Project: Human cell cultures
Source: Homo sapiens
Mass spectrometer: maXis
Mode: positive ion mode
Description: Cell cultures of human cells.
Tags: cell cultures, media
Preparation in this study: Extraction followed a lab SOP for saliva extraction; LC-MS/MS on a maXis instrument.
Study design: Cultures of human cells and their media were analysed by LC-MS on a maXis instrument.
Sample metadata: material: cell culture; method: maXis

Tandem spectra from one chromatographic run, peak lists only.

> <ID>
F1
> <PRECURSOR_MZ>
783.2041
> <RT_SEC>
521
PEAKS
86.0936,375
146.9762,610
184.0741,10000
185.0759,527
222.0902,353
224.0654,344
226.0475,331
253.9703,336
267.9991,410
285.0169,506
299.0594,506
299.0960,349
301.0520,510
373.0982,715
375.0988,671
445.1133,379
448.1136,676
500.3016,366
577.5106,527
599.4968,484
600.4794,340
600.5168,440
601.5101,392
705.5792,344
723.4859,1055
724.5146,462
781.1840,4939
781.5455,370
$$$$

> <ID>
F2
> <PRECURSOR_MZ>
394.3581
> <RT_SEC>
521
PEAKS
95.0881,6024
134.0915,4697
165.1632,6573
197.1590,3370
237.1026,5747
243.2039,3592
322.2540,10000
336.2548,3978
350.2164,2542
373.2028,3148
379.3961,3038
$$$$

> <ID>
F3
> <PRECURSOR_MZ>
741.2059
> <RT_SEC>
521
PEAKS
149.0424,1882
167.0504,2400
184.0676,1953
223.0772,2825
225.0452,1741
227.0475,2070
239.0968,2306
265.0166,2329
281.0502,3506
282.0504,2141
299.0619,10000
300.0631,1882
340.9688,2164
342.9999,1812
344.9817,4023
356.0637,2000
369.3539,2047
370.3505,2024
376.2240,1953
429.0893,1906
430.0918,2893
503.1122,2118
504.1202,1835
511.3601,1530
551.4445,2283
633.0304,1671
681.3719,1694
738.4874,1953
$$$$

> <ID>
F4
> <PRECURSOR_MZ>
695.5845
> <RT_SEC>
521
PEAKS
165.1574,4571
184.0783,6199
190.8987,6586
191.9040,4728
209.1035,6276
209.9045,5192
239.1439,4728
281.0949,3720
327.2187,3333
328.2414,6276
329.2041,6046
358.1937,4651
367.3362,10000
369.3494,10000
372.2426,5192
583.3362,7364
593.6011,6123
631.0157,3954
653.7437,1008
661.2692,4728
674.0234,3954
693.5665,6199
$$$$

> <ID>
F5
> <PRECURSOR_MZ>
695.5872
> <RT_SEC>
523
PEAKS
89.0606,2469
175.1440,2386
184.0791,2218
221.2315,3139
243.2148,2594
247.2369,3473
251.0878,2092
262.8077,1926
271.1713,2469
283.1737,3640
317.2112,1255
327.2227,10000
328.2340,3473
369.3537,5690
435.2071,2428
442.3307,2469
469.3341,1799
489.3265,837
517.2422,1214
529.4072,2803
567.5862,2302
571.4725,2594
602.7534,2678
676.4615,2302
692.5507,3684
693.3565,2261
693.5615,2803
693.6088,2803
$$$$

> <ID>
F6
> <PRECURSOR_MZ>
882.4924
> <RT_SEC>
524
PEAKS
104.1024,1082
117.0940,795
216.1278,1192
240.1483,1671
266.9949,1246
287.2834,850
297.0317,712
305.9816,10000
306.0574,1425
306.9835,1986
307.9691,699
323.0758,876
401.8794,986
402.1434,795
437.1689,1137
449.2851,876
468.2395,945
474.1152,973
486.2865,712
491.4074,1014
550.5374,589
563.2656,767
586.3996,740
638.5466,1205
712.4628,1069
879.4977,726
880.4672,945
882.4882,3547
$$$$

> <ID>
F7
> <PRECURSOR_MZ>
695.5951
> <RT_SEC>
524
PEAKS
93.0773,3146
109.1039,2733
151.1520,3596
155.0820,2023
176.0576,2733
177.0847,1947
184.0772,3371
221.1275,2696
230.0616,1835
277.1393,2172
314.2917,2060
317.2593,2958
325.2197,1573
327.2244,10000
354.8657,1423
367.3345,2508
381.2390,2246
401.3336,2097
459.7531,2397
520.4907,2659
551.5037,1910
635.3929,2172
635.4279,1461
676.5494,1498
692.4462,1461
692.5688,2434
693.3972,3221
693.5764,2622
$$$$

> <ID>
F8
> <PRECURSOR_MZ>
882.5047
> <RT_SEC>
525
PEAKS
180.0693,1922
204.8759,4204
217.0746,1291
242.9140,2943
285.0043,1472
288.9848,2912
303.9904,3813
305.9132,1231
305.9883,10000
306.9777,1952
307.9904,2402
342.0770,2583
464.8047,1621
479.3362,1652
550.3942,1021
577.5187,1711
586.8130,1321
631.2230,1021
657.9814,1741
699.5612,1201
711.5479,1621
712.5723,1412
726.5504,1711
826.4644,1141
827.5699,1081
843.4608,1261
844.0149,1201
878.6720,1412
$$$$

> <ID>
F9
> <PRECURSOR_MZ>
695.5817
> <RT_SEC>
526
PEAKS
87.0576,2681
175.1302,1842
184.0761,3706
250.1955,2355
258.8886,1655
261.0699,1584
279.1889,1678
285.1287,1842
296.1478,1259
325.2047,1888
327.2293,2610
353.0977,1025
369.3415,1678
371.3592,886
377.2336,1399
386.1998,1399
523.4591,2051
599.5004,1166
618.4965,1259
637.3347,2004
647.4139,1702
667.5308,1538
692.5110,1025
693.0864,1189
693.4150,1235
693.5528,1119
693.5876,1142
695.5779,10000
$$$$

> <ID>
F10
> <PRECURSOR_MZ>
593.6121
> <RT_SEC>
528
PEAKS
205.1270,274
217.0919,533
283.2797,541
285.0116,339
307.1828,702
309.3196,1736
310.3093,10000
311.3277,565
327.3367,1768
328.3291,355
495.2601,517
591.5351,646
$$$$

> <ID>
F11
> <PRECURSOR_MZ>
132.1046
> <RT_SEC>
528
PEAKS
86.0973,10000
102.5882,352
$$$$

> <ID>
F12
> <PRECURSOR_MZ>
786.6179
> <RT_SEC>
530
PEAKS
123.0849,490
125.1327,353
146.9815,252
183.0648,402
184.0753,10000
185.0780,446
213.1600,468
240.1682,269
249.1062,353
257.2420,327
281.0992,296
359.0154,349
367.3330,296
369.3490,795
399.2097,305
451.1978,296
495.2666,345
498.1527,238
553.4536,389
578.5204,278
599.4921,274
603.5624,389
644.5724,305
723.4909,380
727.5074,287
783.5608,831
784.2449,318
784.5917,1812
$$$$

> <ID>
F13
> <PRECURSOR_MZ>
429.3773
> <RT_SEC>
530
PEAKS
151.0773,3298
152.0464,3162
163.0828,2096
163.1170,5840
164.1137,1855
165.0919,10000
177.0914,3093
205.1134,4983
219.1343,2886
233.1524,2646
233.9496,378
239.0839,1890
247.1664,3506
251.1627,1683
276.1978,2646
279.2318,1340
282.2720,1581
303.3342,859
345.2792,1993
369.1150,1547
389.3262,2646
427.2634,2268
427.3176,2886
$$$$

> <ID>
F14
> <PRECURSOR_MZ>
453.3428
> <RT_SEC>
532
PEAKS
182.1237,946
187.0393,5000
188.0341,2433
188.1092,1432
189.0174,865
191.0264,1783
193.0465,2460
197.0892,2271
287.1001,2189
287.7814,514
393.2148,1432
393.3979,2515
397.3452,1757
453.3460,10000
$$$$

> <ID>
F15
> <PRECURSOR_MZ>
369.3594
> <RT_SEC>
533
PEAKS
114.0919,5521
119.0905,3173
125.1365,6624
129.0500,3312
135.1156,4139
141.9617,2000
145.0993,10000
147.1179,9241
151.1469,3725
153.0532,5106
159.1142,4898
179.1954,6072
185.0771,3449
193.0818,6209
193.1907,5450
194.1986,6002
196.1398,3449
203.1722,3588
219.2164,2966
240.0725,4554
245.2364,1862
247.2356,4969
255.2066,3725
271.2309,2966
288.9675,2897
367.1166,3036
367.2025,7246
367.3387,5035
$$$$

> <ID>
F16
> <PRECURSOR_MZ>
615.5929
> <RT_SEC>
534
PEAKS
132.1071,7028
153.1051,7424
171.1047,7722
171.2200,4948
180.8902,10000
200.1008,3861
238.1200,9896
245.1120,3663
285.0206,7424
286.8124,3267
295.8900,9403
300.0520,4059
362.9408,6931
555.4380,4948
560.5222,5938
613.4219,4948
613.4722,1979
613.6606,3861
$$$$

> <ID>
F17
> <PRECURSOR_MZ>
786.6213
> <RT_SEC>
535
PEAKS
101.0711,417
146.9873,489
166.0640,443
184.0734,10000
185.0817,840
199.1579,280
244.1003,280
266.9871,428
355.1577,361
366.1541,290
369.3758,249
417.2550,458
484.1603,316
507.3697,260
599.4888,321
683.9544,265
724.5116,443
725.4846,270
725.5510,540
770.7358,295
776.0543,519
782.5720,555
783.1868,305
783.5577,936
783.5933,1354
783.6663,636
784.5930,1853
784.7025,249
$$$$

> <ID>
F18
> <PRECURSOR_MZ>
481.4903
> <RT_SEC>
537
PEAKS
123.0413,1624
181.0785,1482
190.9067,1365
205.1251,2047
220.8489,1600
225.0740,1388
225.2387,424
226.2186,10000
227.2186,2354
240.1434,1600
245.1835,2141
281.2992,3389
282.2803,5625
283.3020,2612
299.3047,823
317.1103,2095
339.1554,1671
395.1949,2164
$$$$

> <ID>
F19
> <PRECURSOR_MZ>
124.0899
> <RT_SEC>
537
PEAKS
83.0609,230
100.0429,74
105.9567,242
107.0634,296
124.0870,10000
$$$$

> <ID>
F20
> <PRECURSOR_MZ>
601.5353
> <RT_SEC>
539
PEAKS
95.0177,1512
123.0543,7561
124.0872,7812
137.0566,5631
175.1537,6975
204.1129,6300
219.0207,4874
269.1046,4369
273.2263,3951
303.1291,5379
310.3041,10000
341.9432,3278
347.2871,4707
349.1974,4621
433.2460,6892
558.1983,6217
598.3502,4453
598.5068,2185
598.5986,5547
599.4069,3613
599.4960,6133
$$$$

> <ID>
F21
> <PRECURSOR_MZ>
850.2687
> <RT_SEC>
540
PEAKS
223.0626,4797
224.0663,1583
225.0667,1367
226.0426,1534
267.0020,1731
268.9764,1494
281.0491,4307
285.0149,2979
286.0086,1396
297.0923,1573
299.0641,4170
300.0602,1554
301.0580,1377
341.0205,1603
355.0733,9912
356.0721,5469
359.0385,2369
371.1018,10000
372.1050,3745
373.0974,4070
416.0405,1603
429.0898,3677
430.0796,1593
445.1227,7505
446.1195,2998
447.1255,1613
577.1180,1681
808.0191,2281
$$$$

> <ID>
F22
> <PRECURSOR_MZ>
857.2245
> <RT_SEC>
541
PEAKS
101.0757,1008
184.0857,987
223.0672,997
269.9824,903
288.9993,665
302.0769,976
304.1008,727
334.9800,738
340.0385,738
355.0725,1080
356.0662,1319
357.0752,738
362.0320,634
369.3531,665
371.3525,685
373.0853,997
375.0981,1693
401.2283,779
447.1238,1537
448.1206,1225
515.2486,851
676.5204,675
703.4161,758
797.5141,1080
803.1691,665
819.2304,727
854.2350,935
855.2057,10000
$$$$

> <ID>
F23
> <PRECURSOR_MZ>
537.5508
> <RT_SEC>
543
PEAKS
104.1080,701
126.0956,635
211.1412,952
253.2599,1376
254.2469,1521
269.1349,701
281.2879,754
282.2805,10000
283.2922,1045
299.3132,2103
300.3149,714
319.2209,966
351.1522,767
364.1714,265
365.1770,503
365.2771,900
487.1856,1031
493.3976,900
496.8902,516
499.1111,344
519.5034,728
534.3122,555
$$$$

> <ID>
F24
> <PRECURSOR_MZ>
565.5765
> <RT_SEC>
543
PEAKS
101.0706,1794
169.1585,1359
271.0865,1359
282.2837,9873
283.2863,3435
284.8185,1512
310.3126,5259
311.3070,1538
312.3237,1461
313.0834,795
319.1120,1589
399.1726,1589
431.2333,1000
501.0565,1461
505.3374,1692
563.4226,1230
563.5416,2205
565.5769,10000
$$$$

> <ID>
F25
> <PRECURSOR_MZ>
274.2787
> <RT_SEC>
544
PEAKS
106.0870,10000
201.0816,5061
$$$$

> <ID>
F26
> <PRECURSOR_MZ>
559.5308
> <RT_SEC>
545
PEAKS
80.9493,1596
100.1108,5640
209.9845,7342
216.0084,7022
225.8127,4256
280.8351,6169
317.1316,5853
336.0632,10000
391.3445,5533
425.3821,6702
433.4477,9147
550.1730,4573
553.1071,3831
557.2563,7235
557.4878,7342
557.9307,5427
$$$$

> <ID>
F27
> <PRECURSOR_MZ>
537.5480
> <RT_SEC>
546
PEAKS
101.0677,1444
123.0369,1486
175.0787,1967
189.1179,1820
203.0516,1569
219.0572,1465
225.0454,1904
251.1241,1067
262.2654,1025
279.1571,1569
281.2968,1882
282.2784,10000
283.2847,5796
285.0098,2029
299.3059,4832
300.3084,2051
351.1694,2029
371.1068,963
379.1054,1193
517.5176,1548
518.4879,1401
519.4927,1025
520.5355,963
535.1866,1611
535.3229,1213
535.3580,1130
535.4081,1088
537.5441,5898
$$$$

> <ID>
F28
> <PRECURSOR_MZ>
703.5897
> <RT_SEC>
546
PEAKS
184.0724,10000
187.1358,903
225.0511,1003
238.1210,870
245.0284,953
263.1285,970
333.2085,1421
335.2480,1890
336.1555,753
336.2270,1588
337.0799,1204
356.0652,753
369.3531,2458
370.3529,1505
373.0929,1572
373.2783,1137
445.1152,1020
451.2822,703
465.3603,1020
533.8866,685
545.4477,920
573.4803,870
632.5815,870
644.5603,1154
661.4465,903
661.5550,953
700.5336,1455
701.5466,2374
$$$$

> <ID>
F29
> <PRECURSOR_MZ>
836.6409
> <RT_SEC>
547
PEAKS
132.1096,768
184.0742,10000
185.0789,2556
196.0624,668
263.0426,605
285.2752,632
335.2188,461
343.2546,551
369.3506,1120
577.5109,334
591.4111,614
629.5372,524
645.6115,479
650.4597,361
651.5181,867
653.5598,560
668.4915,379
668.9048,569
679.4727,334
692.5850,506
774.5209,777
777.5456,515
832.6053,370
832.6790,235
833.5384,289
833.5955,1012
834.3511,723
834.5913,2583
$$$$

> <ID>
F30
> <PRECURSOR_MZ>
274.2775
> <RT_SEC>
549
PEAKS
173.9874,2539
212.0814,2778
250.0066,3770
256.1701,2856
256.2594,3809
274.2764,10000
$$$$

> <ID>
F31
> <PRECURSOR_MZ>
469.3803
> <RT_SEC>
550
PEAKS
82.9448,1223
204.1416,1926
231.9679,765
233.1234,1865
255.1230,673
258.2908,1713
287.1717,2202
295.8838,826
299.0935,2324
384.2668,2539
392.3836,1896
441.2268,1376
449.1893,1376
451.4354,612
467.2894,1071
469.3822,10000
$$$$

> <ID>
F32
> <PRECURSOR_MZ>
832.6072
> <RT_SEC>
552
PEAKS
86.1015,1199
113.0690,1026
146.9849,1171
162.9083,549
184.0761,10000
247.0935,1127
254.1055,968
335.2134,838
372.1974,766
384.3380,1373
473.4218,723
523.2831,650
551.5001,867
641.2909,751
649.5028,1604
650.5258,737
651.5127,781
659.5364,592
661.3510,1156
661.5616,723
663.4934,939
690.5823,578
696.5988,506
764.5786,607
773.5292,751
777.9429,477
813.6461,535
829.5259,1156
$$$$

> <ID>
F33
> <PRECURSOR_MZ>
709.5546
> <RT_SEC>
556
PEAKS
189.0873,1137
248.8186,1538
305.1262,2341
321.2402,1538
325.0057,435
325.2423,2910
326.0515,1973
341.2064,6558
342.2183,1772
344.9785,368
369.3503,2107
370.3373,3345
376.1819,803
385.3728,2576
391.1376,2676
453.7142,1237
607.3688,2374
647.5896,1405
664.4748,1171
665.4656,1204
665.6016,1438
669.4686,1371
705.6126,1940
707.6053,1940
709.5593,10000
$$$$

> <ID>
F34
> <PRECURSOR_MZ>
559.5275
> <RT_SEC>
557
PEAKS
152.0370,10000
291.0141,7287
298.1458,9476
395.0439,5519
438.5255,2811
441.2279,8644
456.1331,1978
462.0902,9785
506.9493,5519
514.4292,5833
523.2686,5519
543.4353,1354
557.4210,5416
$$$$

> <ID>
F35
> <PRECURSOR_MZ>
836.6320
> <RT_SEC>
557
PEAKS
124.9984,1356
184.0743,10000
184.2024,827
185.0807,1124
241.2135,762
264.9862,646
281.0691,956
333.1562,1047
337.1930,685
344.0489,723
370.1594,710
384.9765,956
446.8750,659
455.2333,762
498.2826,982
569.1630,827
649.5269,737
666.4830,517
695.5615,672
717.5066,620
770.6046,995
777.4727,659
833.5735,517
833.6211,620
833.6749,1124
834.6008,2856
834.6847,762
834.7037,1021
$$$$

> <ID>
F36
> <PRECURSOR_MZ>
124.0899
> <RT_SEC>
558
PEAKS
94.0303,321
124.0891,10000
$$$$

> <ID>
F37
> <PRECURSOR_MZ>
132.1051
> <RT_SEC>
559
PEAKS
86.0982,7163
100.5157,2213
101.5068,1688
112.5234,1547
132.1039,10000
$$$$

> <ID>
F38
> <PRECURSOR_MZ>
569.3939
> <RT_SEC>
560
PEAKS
101.0740,3701
124.0880,10000
125.0853,3220
147.1216,2692
169.1268,2933
173.1160,2692
187.1024,4279
209.1194,3654
223.1258,3076
267.1288,3364
325.1623,2740
333.2046,2355
345.1377,7789
351.1746,2644
395.2234,2211
417.0013,2500
452.2207,2644
457.2696,7449
458.2575,2500
459.2794,2452
504.9792,3270
508.2678,2355
521.5083,3317
525.3970,2981
545.3663,3510
566.5916,4519
567.2218,3798
567.2907,2933
$$$$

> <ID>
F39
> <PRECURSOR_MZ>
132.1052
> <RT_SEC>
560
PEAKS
86.0977,7622
116.9758,1942
117.5244,2438
132.1027,10000
$$$$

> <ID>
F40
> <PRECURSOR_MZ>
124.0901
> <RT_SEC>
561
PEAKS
123.0943,1134
123.1349,73
123.9648,646
124.0400,624
124.0885,10000
$$$$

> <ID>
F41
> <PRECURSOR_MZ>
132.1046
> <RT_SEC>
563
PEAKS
86.0972,10000
90.5047,1866
99.5145,1849
129.7591,1233
132.1030,9146
$$$$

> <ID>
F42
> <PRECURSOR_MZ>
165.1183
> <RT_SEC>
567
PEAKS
125.0868,10000
149.0687,4144
$$$$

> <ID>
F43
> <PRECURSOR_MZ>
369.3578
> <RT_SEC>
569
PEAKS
90.9757,8239
119.0867,6867
151.1549,6867
172.1248,9708
177.0904,7942
180.1135,4513
183.0665,5690
189.1629,2256
189.2063,1471
194.2077,10000
313.1296,5199
334.3016,5588
335.2176,5296
367.3329,5101
$$$$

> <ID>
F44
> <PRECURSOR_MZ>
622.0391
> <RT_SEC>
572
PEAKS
225.9326,4119
227.9352,5238
229.9233,5058
245.9382,10000
255.1130,4471
264.2634,6587
269.9348,4529
289.9297,4294
290.0241,3823
291.9366,4648
292.9274,6354
309.9420,4000
331.9550,9529
355.8807,3883
369.3481,4942
387.3226,4235
413.9684,5000
453.9813,4294
520.0297,4235
558.0043,4648
584.5557,5000
586.6031,5704
586.9929,4413
604.5881,6058
606.6724,3883
619.3768,4648
619.4617,4648
620.3765,4354
$$$$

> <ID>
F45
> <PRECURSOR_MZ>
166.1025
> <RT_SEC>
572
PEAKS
121.0808,3284
124.0864,10000
148.0874,3732
$$$$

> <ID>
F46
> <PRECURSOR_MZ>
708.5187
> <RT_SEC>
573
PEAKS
162.9119,717
277.2302,644
327.0813,3263
329.0823,570
336.2584,809
341.2084,928
342.9094,938
383.1365,4476
384.1343,1066
385.1494,607
385.3441,680
433.2422,634
439.2059,5973
440.2254,1682
441.0200,763
495.2665,10000
496.2675,2509
509.3231,524
551.3312,5931
552.3292,2795
553.3340,938
607.3901,3301
608.3914,1985
609.5217,570
622.0417,993
663.4529,6207
664.4540,3162
687.5440,506
$$$$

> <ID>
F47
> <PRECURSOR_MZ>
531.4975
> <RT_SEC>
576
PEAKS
97.0639,9071
123.0484,5567
127.1456,6909
149.0249,7729
168.0369,7937
209.0366,5050
216.0078,8762
251.0518,6496
297.0718,6909
311.1456,8762
488.9515,4433
529.3958,10000
529.5027,4843
$$$$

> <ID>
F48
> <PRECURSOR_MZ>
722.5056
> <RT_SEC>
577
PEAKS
80.9488,377
201.0194,293
327.0775,778
335.1603,275
363.1809,258
367.1798,404
369.3386,282
383.1402,1158
384.1499,331
439.2072,3477
440.2063,948
452.8570,328
495.2638,3540
496.2637,1824
497.2694,757
498.2646,286
551.3256,3315
552.3231,1318
607.3864,3333
608.3897,959
608.9467,286
642.9320,241
663.4561,7310
664.4537,3452
665.4202,282
666.4597,303
685.4350,10000
686.4426,425
$$$$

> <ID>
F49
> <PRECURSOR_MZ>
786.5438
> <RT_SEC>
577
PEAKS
110.1012,235
122.0684,307
122.0924,303
123.0934,629
124.0875,10000
125.0849,2285
126.0693,250
127.0872,591
128.0860,345
184.0789,1103
225.1094,364
387.1317,246
407.1693,227
496.2585,239
551.2958,273
552.3163,254
579.5171,284
599.5073,345
663.4596,811
664.4696,576
670.4020,231
714.5956,235
721.5425,262
733.4987,474
773.5655,250
783.5624,534
784.2126,322
784.5703,447
$$$$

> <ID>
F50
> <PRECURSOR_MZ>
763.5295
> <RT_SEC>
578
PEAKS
98.0716,254
99.0599,347
99.0926,352
100.1111,457
101.0718,10000
102.0725,1001
104.0687,221
125.0024,251
184.0720,2252
351.2112,200
391.2192,215
392.2131,302
393.2197,239
397.2679,260
479.3159,230
552.3403,245
663.4614,670
760.5815,1147
761.5954,917
$$$$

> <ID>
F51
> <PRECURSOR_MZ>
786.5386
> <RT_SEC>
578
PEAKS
123.0902,1566
124.0005,454
124.0352,381
124.0874,10000
124.1089,1155
125.0832,2205
126.0676,786
167.0576,442
184.0730,1412
237.0906,553
369.3411,590
383.1474,577
416.4056,479
417.2298,381
440.2240,381
495.2866,491
501.2589,614
551.3326,448
596.4246,448
600.5182,381
615.3670,725
663.4538,798
664.4388,430
685.4364,393
751.4269,448
771.6788,522
783.5822,1744
784.5621,412
$$$$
